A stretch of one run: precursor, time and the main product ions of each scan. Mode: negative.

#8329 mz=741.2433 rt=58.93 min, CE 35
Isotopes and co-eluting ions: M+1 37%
Vs (50-100%): m/z 309.1127 567.2282 623.2352 641.3428 723.2615
S (15-50%): m/z 413.3447 679.3081 681.2803 697.4067 705.4352
M (4-15%): m/z 431.1817 465.2665 535.1121 579.2495

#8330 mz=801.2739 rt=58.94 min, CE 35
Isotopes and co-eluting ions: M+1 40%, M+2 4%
Vs (50-100%): m/z 509.2371 783.3204
S (15-50%): m/z 379.2910 457.3853 491.2150 508.1437 543.3302 671.3837 749.4434 767.3633 782.4022
M (4-15%): m/z 475.1667 490.1120 525.2983

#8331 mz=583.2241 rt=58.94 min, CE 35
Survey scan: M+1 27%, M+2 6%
Vs (50-100%): m/z 309.2062
S (15-50%): m/z 257.2046 275.0428 307.2178 308.3812
M (4-15%): m/z 213.0670 255.1168 273.0340 291.1025 469.3970 487.5432 539.3787 552.9879 565.3014

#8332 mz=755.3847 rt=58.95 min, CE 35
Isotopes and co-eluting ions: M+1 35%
Vs (50-100%): m/z 711.5701
W (0-4%): m/z 463.6616 592.1818 635.5692 719.3610 726.8311

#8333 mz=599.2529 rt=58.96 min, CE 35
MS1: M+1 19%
Vs (50-100%): m/z 257.1043 275.1752 581.1900
S (15-50%): m/z 213.1576 309.2618 323.3063 563.1104 566.4965 567.3225
M (4-15%): m/z 255.1518 403.2331 437.3350 469.3674 555.4255

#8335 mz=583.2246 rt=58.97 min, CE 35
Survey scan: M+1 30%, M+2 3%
Vs (50-100%): m/z 309.1224
S (15-50%): m/z 257.1705 275.1974 307.2829 565.2205
M (4-15%): m/z 181.0699 213.1734 255.1234 291.0706 469.3553 487.3161 521.2267
W (0-4%): m/z 535.4251 564.0444

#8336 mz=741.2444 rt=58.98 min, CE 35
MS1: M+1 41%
Vs (50-100%): m/z 309.2581 567.4035 641.3522 723.3240
S (15-50%): m/z 413.2847 623.2918 661.3707 679.4962 681.3455 697.3344 705.2327
M (4-15%): m/z 275.0992 431.2583 565.2324

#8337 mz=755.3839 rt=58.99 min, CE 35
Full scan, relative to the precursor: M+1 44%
Vs (50-100%): m/z 711.4607
W (0-4%): m/z 669.5184

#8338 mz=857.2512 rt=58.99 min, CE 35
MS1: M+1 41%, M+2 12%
Vs (50-100%): m/z 813.3138 839.3026
S (15-50%): m/z 581.3688 597.1824 614.4178 727.2322 753.7792 838.0671
M (4-15%): m/z 525.2477 537.1682 580.1772 596.0101 671.1861 736.5346

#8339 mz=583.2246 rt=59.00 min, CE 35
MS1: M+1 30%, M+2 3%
Vs (50-100%): m/z 309.1057 310.1952
S (15-50%): m/z 257.1082 275.0943 307.1641 308.3285 566.2183
M (4-15%): m/z 255.0779 258.0887 453.1998 470.3753 487.3032 548.3349 565.2221

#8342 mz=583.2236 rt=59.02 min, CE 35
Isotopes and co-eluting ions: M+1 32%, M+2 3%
Vs (50-100%): m/z 309.1232
S (15-50%): m/z 257.0828 275.1404 307.2842 310.1479
M (4-15%): m/z 255.1489 276.2082 308.3033 435.4486 469.3563 536.5037 565.2553 566.4188
W (0-4%): m/z 532.3041

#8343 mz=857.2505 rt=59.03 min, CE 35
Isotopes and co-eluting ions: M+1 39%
Vs (50-100%): m/z 813.3668 839.3514
S (15-50%): m/z 838.3395
M (4-15%): m/z 355.1064 397.3606 485.0267 563.1845 566.1153 581.2604 679.3170 680.9575 709.4033 727.3640 823.1221

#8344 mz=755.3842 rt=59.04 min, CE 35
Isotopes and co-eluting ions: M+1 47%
Vs (50-100%): m/z 711.4893
W (0-4%): m/z 571.8160 733.6557

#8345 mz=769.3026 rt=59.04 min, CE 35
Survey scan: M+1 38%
Vs (50-100%): m/z 511.1873
M (4-15%): m/z 493.3560
W (0-4%): m/z 241.0914 259.1419 459.1309 475.2469 477.2322 707.3973 725.3231 751.3671

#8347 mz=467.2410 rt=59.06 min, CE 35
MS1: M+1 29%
Vs (50-100%): m/z 317.2178
W (0-4%): m/z 219.0856 233.1875 289.3100 335.2115 421.2194 435.0810 437.3297

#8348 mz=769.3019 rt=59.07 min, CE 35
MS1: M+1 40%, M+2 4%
Vs (50-100%): m/z 511.2110
M (4-15%): m/z 493.3361 510.2213 751.2560
W (0-4%): m/z 259.2109 329.1888 347.2834 459.1880 477.2899 492.4715 725.4976

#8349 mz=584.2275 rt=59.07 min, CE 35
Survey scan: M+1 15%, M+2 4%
Vs (50-100%): m/z 309.1203
S (15-50%): m/z 257.1415 275.1398 307.2686 310.0742 565.2264
M (4-15%): m/z 213.1822 227.0847 255.0758 276.0658 291.0873 292.2245 308.3147 566.2009

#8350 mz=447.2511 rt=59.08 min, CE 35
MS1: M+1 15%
Vs (50-100%): m/z 279.3510
W (0-4%): m/z 167.0009 185.0670

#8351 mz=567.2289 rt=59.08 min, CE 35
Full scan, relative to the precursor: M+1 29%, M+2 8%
Vs (50-100%): m/z 257.0657 309.1661
S (15-50%): m/z 275.1812 291.0250 421.2650 523.2806 549.3837
M (4-15%): m/z 172.9783 306.9731 471.0189 489.4278 515.5794 521.1707 557.2931

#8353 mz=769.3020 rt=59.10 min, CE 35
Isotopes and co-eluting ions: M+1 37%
Vs (50-100%): m/z 511.2195
S (15-50%): m/z 510.2275
M (4-15%): m/z 259.1386 493.3546
W (0-4%): m/z 241.0703 329.1767 459.2585 476.6597 477.4399 492.3554 725.3724 751.3442

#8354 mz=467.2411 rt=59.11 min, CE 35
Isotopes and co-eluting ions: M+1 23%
Vs (50-100%): m/z 317.1844
W (0-4%): m/z 219.1530 407.2129 421.1833 423.0695 437.3279

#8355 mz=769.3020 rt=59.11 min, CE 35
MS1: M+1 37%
Vs (50-100%): m/z 511.2174
S (15-50%): m/z 512.2214
M (4-15%): m/z 477.3030 493.2429
W (0-4%): m/z 241.1324 259.1342 347.3704 459.3028 494.2399 725.3544 751.3365 752.4959

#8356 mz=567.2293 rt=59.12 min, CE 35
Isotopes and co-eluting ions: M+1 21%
Vs (50-100%): m/z 309.2275
S (15-50%): m/z 257.0421 275.0542 291.0400 421.2765 523.5461 549.3962
M (4-15%): m/z 307.0662 437.4268 489.3957 522.8846 533.2484 535.1800 548.6577

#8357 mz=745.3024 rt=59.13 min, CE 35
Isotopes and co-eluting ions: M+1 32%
Vs (50-100%): m/z 701.3401
S (15-50%): m/z 469.1636 683.4335 727.3607
M (4-15%): m/z 257.1050 275.2043 425.2308 549.4468 571.4286 615.4179 669.3220
W (0-4%): m/z 309.0933 470.4145 539.4000

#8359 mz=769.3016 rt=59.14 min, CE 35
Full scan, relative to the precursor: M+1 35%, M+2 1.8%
Vs (50-100%): m/z 511.2252
S (15-50%): m/z 512.2257
M (4-15%): m/z 259.1165 477.2847 493.2847 494.3032
W (0-4%): m/z 241.2160 459.1387 460.2637 478.3643 725.4601 726.4709 751.3285 752.3492

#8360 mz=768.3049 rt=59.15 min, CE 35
Vs (50-100%): m/z 510.2407
M (4-15%): m/z 458.2952 492.1807 509.4897 750.3168
W (0-4%): m/z 258.1856 259.1227 476.3019 491.1844 723.6461 724.5119

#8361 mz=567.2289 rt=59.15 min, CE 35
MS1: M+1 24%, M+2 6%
Vs (50-100%): m/z 309.1519
S (15-50%): m/z 257.0436 275.2810 291.2444 523.3610 549.3047
M (4-15%): m/z 180.9850 217.0264 307.9470 381.0961 437.2126 471.3071 489.3708 521.1009

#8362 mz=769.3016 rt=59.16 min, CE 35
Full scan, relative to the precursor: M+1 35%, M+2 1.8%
Vs (50-100%): m/z 511.2225 512.2161 513.2030
M (4-15%): m/z 259.1597 459.2133 477.2966 478.3053 493.2662 494.2151 495.3051 726.4088 727.4299 752.2126 753.3885

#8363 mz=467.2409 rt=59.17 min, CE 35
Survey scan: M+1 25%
Vs (50-100%): m/z 318.3138
S (15-50%): m/z 317.2442
M (4-15%): m/z 219.9072 449.7050
W (0-4%): m/z 234.2066 290.0959 300.2019 336.3639 380.2120 382.2342 405.9999 421.9992 450.8177

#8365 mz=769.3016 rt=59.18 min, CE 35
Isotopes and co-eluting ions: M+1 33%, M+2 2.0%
Vs (50-100%): m/z 511.2101 512.2411
M (4-15%): m/z 259.2202 477.3136 493.1761 494.3621 726.4857 751.3242 752.3239
W (0-4%): m/z 347.3049 459.3049 460.4329 478.4363 725.4780

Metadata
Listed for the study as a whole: Petroselinum crispum, blank sample
Acquired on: LTQ-FT (Thermo Fisher Scientific)
Run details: tissue: root; cultivar: Paramount; organism: Petroselinum crispum; treatment: cultivation shelf grown, 15N labeled
Data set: LC-MS analysis of parsley
